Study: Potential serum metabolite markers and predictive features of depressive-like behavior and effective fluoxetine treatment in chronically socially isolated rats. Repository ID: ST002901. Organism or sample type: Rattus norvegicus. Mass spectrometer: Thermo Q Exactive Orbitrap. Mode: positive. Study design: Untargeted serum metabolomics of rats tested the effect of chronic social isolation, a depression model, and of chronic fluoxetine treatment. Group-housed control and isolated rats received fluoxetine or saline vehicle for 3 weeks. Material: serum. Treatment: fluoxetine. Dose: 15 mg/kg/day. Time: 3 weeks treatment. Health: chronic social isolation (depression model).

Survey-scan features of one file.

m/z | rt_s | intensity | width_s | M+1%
116.080 | 1180 | 2.8e4 | 278 | -
152.107 | 1180 | 2.8e4 | 360 | -
174.081 | 1180 | 2.7e4 | 106 | -
171.149 | 1183 | 4.6e5 | 594 | -
113.084 | 1183 | 2.7e5 | 13 | -
215.035 | 1183 | 2.6e5 | 13 | -
217.033 | 1183 | 1.4e5 | 13 | -
136.087 | 1183 | 1.3e5 | 16 | -
158.096 | 1183 | 1.0e5 | 610 | -
238.086 | 1183 | 9.1e4 | 445 | 18
239.097 | 1183 | 5.7e4 | 89 | -
226.012 | 1183 | 4.6e4 | 73 | -
134.069 | 1183 | 4.1e4 | 16 | -
137.987 | 1183 | 3.8e4 | 80 | -
113.963 | 1183 | 3.1e4 | 214 | -
153.102 | 1183 | 2.8e4 | 168 | -
155.993 | 1183 | 2.7e4 | 33 | -
216.122 | 1183 | 2.6e4 | 172 | -
128.015 | 1183 | 2.6e4 | 26 | -
213.982 | 1183 | 2.2e4 | 132 | -
115.054 | 1183 | 2.2e4 | 165 | -
165.102 | 1183 | 2.1e4 | 195 | -
376.320 | 1183 | 2.0e4 | 76 | -
186.112 | 1183 | 2.0e4 | 30 | -
188.175 | 1187 | 1.3e6 | 20 | 9
236.083 | 1187 | 5.1e4 | 548 | -
96.057 | 1187 | 2.5e4 | 69 | -
160.181 | 1190 | 6.8e4 | 231 | -
119.060 | 1190 | 2.8e4 | 178 | -
127.050 | 1190 | 2.6e4 | 304 | -
112.076 | 1193 | 3.9e4 | 287 | -
152.100 | 1193 | 2.2e4 | 201 | -
166.122 | 1193 | 2.1e4 | 297 | -
81.043 | 1196 | 2.7e4 | 53 | -
240.207 | 1196 | 2.5e4 | 13 | -
163.133 | 1196 | 2.3e4 | 367 | -
104.107 | 1200 | 1.8e6 | 79 | -
102.034 | 1200 | 2.7e5 | 17 | -
159.149 | 1200 | 1.9e5 | 17 | -
96.044 | 1200 | 1.6e5 | 584 | -
